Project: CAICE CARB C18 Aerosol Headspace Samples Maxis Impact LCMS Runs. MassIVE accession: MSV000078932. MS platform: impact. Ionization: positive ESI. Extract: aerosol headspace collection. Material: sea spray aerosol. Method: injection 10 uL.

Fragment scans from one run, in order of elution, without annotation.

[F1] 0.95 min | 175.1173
159.0936:77 157.0802:34 156.0649:36 146.0816:42 145.0761:178 133.0754:96 132.0683:999 131.0606:385 119.0605:142 104.0497:33 98.9753:49

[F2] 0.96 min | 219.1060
212.9576:113 201.0424:124 178.9982:127 178.1426:129 176.1179:115 175.0349:113 167.0010:143 166.9805:117 163.0909:131 163.0401:117 162.1349:115 160.9873:110 159.0980:106 158.9926:110 153.0266:115 149.1038:131 147.1000:157 145.0696:113 144.0647:106 143.0663:113 141.1097:134 139.0044:108 135.1026:108 131.0584:129 130.0470:120 127.0035:138 119.0599:999 118.9681:138 112.0756:147 111.0883:115 110.0595:113 103.0581:124 99.0421:115 98.9748:320 95.0826:106 91.8985:127

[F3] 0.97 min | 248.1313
209.0268:69 208.0242:69 181.1304:65 178.1037:146 177.1042:999 175.0954:71 173.0553:153 169.0865:111 167.0053:69 164.9960:76 163.1137:79 161.1019:68 160.0938:102 159.0927:988 157.0786:77 149.0601:80 147.0962:75 147.0107:68 144.9756:75 142.9507:87 137.1075:71 135.0133:69 134.0966:75 132.9862:68 132.0672:127 131.0331:77 129.0186:70 127.1178:64 122.0923:65 121.0748:106 121.0070:84 116.9981:68 115.0062:65 106.9111:66 98.9709:66 87.0215:77

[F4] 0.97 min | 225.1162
209.1635:242 209.1139:144 208.1172:129 207.1131:999 189.1029:759 180.1196:88 179.1174:363 179.0782:94 167.1209:310 164.1066:94 163.0930:88 162.1082:118 162.0818:85 161.1083:919 161.0704:233 154.0885:127 150.1100:127 147.0918:319 146.9795:85 146.0842:186 144.0805:203 141.1133:157 136.0957:130 135.0914:182 134.0852:144 133.0763:265 133.0533:92 122.0841:133 122.0638:124 121.0761:138 120.0800:192 117.0740:85 110.9731:89 107.8468:95 96.0723:94 94.0650:259

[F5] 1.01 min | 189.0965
171.0927:140 159.0923:30 157.0712:32 156.0702:81 146.0834:83 145.0773:609 133.0709:93 132.0679:679 131.0614:999 119.0620:88 104.0489:80

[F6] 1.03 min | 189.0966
171.0940:94 159.0923:36 156.0706:131 146.0824:104 145.0778:528 133.0709:87 132.0680:599 131.0610:999 119.0605:90 104.0489:112

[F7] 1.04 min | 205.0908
188.0914:56 187.0882:511 160.0966:146 159.0926:999 145.0787:53 144.0812:31 133.0747:76 132.0685:302 131.0609:250 119.0605:35 118.0641:52

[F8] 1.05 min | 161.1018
159.0730:103 151.0700:90 147.0784:83 146.0913:160 145.0734:424 145.0451:57 143.0569:108 141.0447:55 139.0185:116 134.0760:61 134.0254:72 133.0767:178 132.0682:999 131.0629:367 131.0059:88 130.0537:90 128.0501:116 125.0546:86 123.0611:72 123.0237:79 119.0573:382 112.9892:99 104.9871:116 98.9630:90 56.0363:72

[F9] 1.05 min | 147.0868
133.0717:67 132.0683:999 131.0605:390 119.0611:143

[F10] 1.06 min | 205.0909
188.0844:83 187.0888:560 160.0964:156 159.0924:999 146.0608:63 145.0786:41 144.0800:34 143.0740:48 141.0470:31 133.0751:95 132.0688:246 131.0608:209 119.0626:31 118.0648:38

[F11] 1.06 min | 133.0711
131.0581:672 127.9826:415 125.9703:234 118.0524:251 106.0698:298 103.0158:216 96.9985:222 94.0558:234 93.0594:292 92.0509:999 71.9887:234

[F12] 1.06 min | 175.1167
145.0756:115 133.0702:80 132.0683:999 131.0604:253 119.0614:74
